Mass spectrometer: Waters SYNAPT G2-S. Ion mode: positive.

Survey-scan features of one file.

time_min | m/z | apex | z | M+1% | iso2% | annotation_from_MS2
10.34 | 312.326 | 3.8e5 | - | - | - |
10.34 | 813.684 | 1.8e5 | 1 | 49 | - | SM 42:2;O2, C47H93N2O6P [M+H]+
10.34 | 835.666 | 3.9e4 | 1 | 52 | - | C47H93N2NaO6P+
10.34 | 338.341 | 1.2e4 | - | - | - |
10.34 | 398.340 | 8.4e3 | 2 | 49 | - |
10.34 | 643.422 | 4.8e3 | - | - | - |
10.34 | 776.590 | 3.5e3 | - | - | - |
10.34 | 838.534 | 2.1e3 | 1 | 57 | - |
10.40 | 778.538 | 5.6e4 | 1 | 42 | - | C44H76NO8P [M+H]+
10.40 | 800.520 | 1.6e4 | 1 | 52 | - |
10.40 | 816.494 | 9.5e3 | 1 | 41 | - |
10.40 | 786.505 | 5.3e3 | 1 | 49 | - |
10.40 | 836.521 | 3.4e3 | - | - | - |
10.48 | 804.553 | 4.0e5 | 1 | 47 | - | C46H78NO8P [M+H]+
10.48 | 826.535 | 1.0e5 | 1 | 47 | - | C46H78NNaO8P+
10.48 | 842.509 | 5.2e4 | 1 | 50 | - | C46H78KNO8P+
10.48 | 809.650 | 1.7e4 | 1 | 47 | 16 |
10.48 | 385.332 | 1.0e4 | 2 | 47 | - |
10.48 | 818.590 | 8.8e3 | 1 | 54 | 18 |
10.48 | 825.622 | 8.7e3 | 1 | 34 | 15 |
10.48 | 794.550 | 8.5e3 | - | - | - |
10.48 | 800.579 | 5.2e3 | - | - | - |
10.48 | 264.268 | 4.9e3 | 1 | 29 | - |
10.48 | 767.461 | 4.5e3 | - | - | - |
10.48 | 821.593 | 2.5e3 | - | - | - |
10.54 | 830.569 | 5.3e5 | 1 | 50 | - |
10.54 | 787.668 | 1.0e5 | 1 | 48 | 13 |
10.54 | 812.520 | 2.8e3 | 1 | 61 | - |
10.54 | 767.542 | 2.5e3 | - | - | - |
10.54 | 826.624 | 2.4e3 | 1 | 56 | - |
10.62 | 754.538 | 2.0e4 | 1 | 50 | - |
10.62 | 628.602 | 7.3e3 | - | - | - |
10.62 | 784.488 | 5.6e3 | 1 | 45 | - |
10.62 | 776.519 | 5.3e3 | 1 | 49 | - |
10.62 | 793.482 | 4.8e3 | 1 | 37 | - |
10.62 | 790.573 | 2.2e3 | - | - | - |
10.68 | 792.553 | 3.5e4 | 1 | 49 | - |
10.68 | 762.506 | 2.2e4 | 1 | 46 | - | C43H73NO8P+
10.68 | 788.521 | 1.5e4 | 1 | 48 | - |
10.68 | 659.501 | 1.5e4 | - | - | - |
10.68 | 643.526 | 1.3e4 | 1 | 40 | - |
10.68 | 814.535 | 7.6e3 | 1 | 54 | - |
10.68 | 816.646 | 7.1e3 | 1 | 54 | 15 |
10.68 | 621.486 | 4.0e3 | 1 | 48 | - |
10.68 | 830.513 | 3.9e3 | - | - | - |
10.68 | 603.589 | 3.8e3 | 1 | 24 | - |
10.68 | 810.503 | 3.4e3 | - | - | - |
10.68 | 647.502 | 3.0e3 | 1 | 48 | - |
10.68 | 642.579 | 3.0e3 | 1 | 47 | - |
10.68 | 603.534 | 3.0e3 | - | - | - |
10.74 | 780.553 | 4.1e5 | 1 | 45 | - | PC 36:5, C44H78NO8P [M+H]+
10.74 | 828.550 | 8.4e4 | 1 | 46 | - | C46H80NO8P [M+Na]+
10.74 | 802.535 | 5.3e4 | 1 | 45 | - |
10.74 | 844.524 | 4.7e4 | 1 | 50 | 19 |
10.74 | 818.509 | 2.9e4 | 1 | 49 | - |
10.74 | 819.572 | 1.7e4 | 1 | 30 | 4 |
10.74 | 840.549 | 5.3e3 | 1 | 52 | 14 |
10.74 | 743.461 | 2.2e3 | - | - | - |
10.82 | 756.553 | 3.8e5 | 1 | 42 | 10 |
10.82 | 778.535 | 5.0e4 | 1 | 45 | - |
10.82 | 794.509 | 2.2e4 | - | - | - |
10.82 | 752.520 | 6.2e3 | - | - | - |
10.82 | 796.512 | 4.1e3 | - | - | - |
10.88 | 782.568 | 4.3e5 | 1 | 44 | 10 |
10.88 | 821.528 | 8.3e3 | 1 | 38 | 12 |
11.01 | 806.569 | 6.5e5 | 1 | 48 | - | PC 38:6, C46H80NO8P [M+H]+
11.01 | 832.584 | 1.9e5 | 1 | 48 | - | PC 40:7, C48H82NO8P [M+H]+
11.01 | 835.598 | 5.6e3 | - | - | - |
11.09 | 744.553 | 4.3e4 | - | - | - | C41H79NO8P+
11.09 | 738.506 | 1.2e4 | 1 | 44 | - |
11.09 | 794.569 | 5.7e3 | 1 | 56 | - |
11.09 | 740.520 | 5.3e3 | 1 | 45 | - |
11.09 | 746.562 | 5.2e3 | - | - | - |
11.09 | 808.529 | 3.2e3 | - | - | - |
11.09 | 597.487 | 2.9e3 | - | - | - |
11.09 | 714.506 | 2.8e3 | 1 | 51 | - |
11.09 | 793.556 | 2.4e3 | - | - | - |
11.09 | 124.087 | 2.2e3 | - | - | - |
11.09 | 792.588 | 2.1e3 | - | - | - |
11.21 | 782.569 | 4.6e5 | 1 | 45 | - |
11.21 | 808.581 | 1.4e5 | 1 | 47 | - |
11.21 | 764.522 | 6.5e4 | 1 | 45 | - | PE 38:6, C43H74NO8P [M+H]+
11.21 | 623.503 | 1.2e4 | 1 | 41 | 11 |
11.21 | 820.584 | 5.3e3 | 1 | 48 | - |
11.29 | 790.538 | 2.3e4 | 1 | 49 | - | C45H77NO8P+
11.29 | 649.519 | 4.1e3 | - | - | - |
11.42 | 758.569 | 5.4e5 | 1 | 43 | 10 | C42H81NO8P+
11.42 | 780.550 | 1.5e4 | 1 | 45 | - | C44H78NO8P [M+H]+
11.42 | 796.524 | 7.3e3 | 1 | 52 | 15 |
11.48 | 784.584 | 2.4e5 | 1 | 46 | 10 |
11.48 | 796.583 | 7.8e3 | 1 | 44 | 16 |
11.56 | 794.605 | 2.7e3 | 1 | 45 | - |
11.62 | 834.600 | 2.7e5 | 1 | 48 | - |
11.62 | 768.590 | 2.1e3 | 1 | 32 | 20 |
11.68 | 369.351 | 6.4e3 | - | - | - | C27H45+
11.68 | 822.541 | 5.0e3 | 1 | 44 | 19 |
11.68 | 804.493 | 2.6e3 | 1 | 54 | - |
11.76 | 772.584 | 8.7e4 | 1 | 44 | 11 | C43H83NO8P+
11.76 | 766.537 | 7.0e4 | 1 | 42 | 16 | PE 38:5, C43H76NO8P [M+H]+
11.76 | 740.522 | 4.0e4 | 1 | 46 | - | PE 36:4, C41H74NO8P [M+H]+
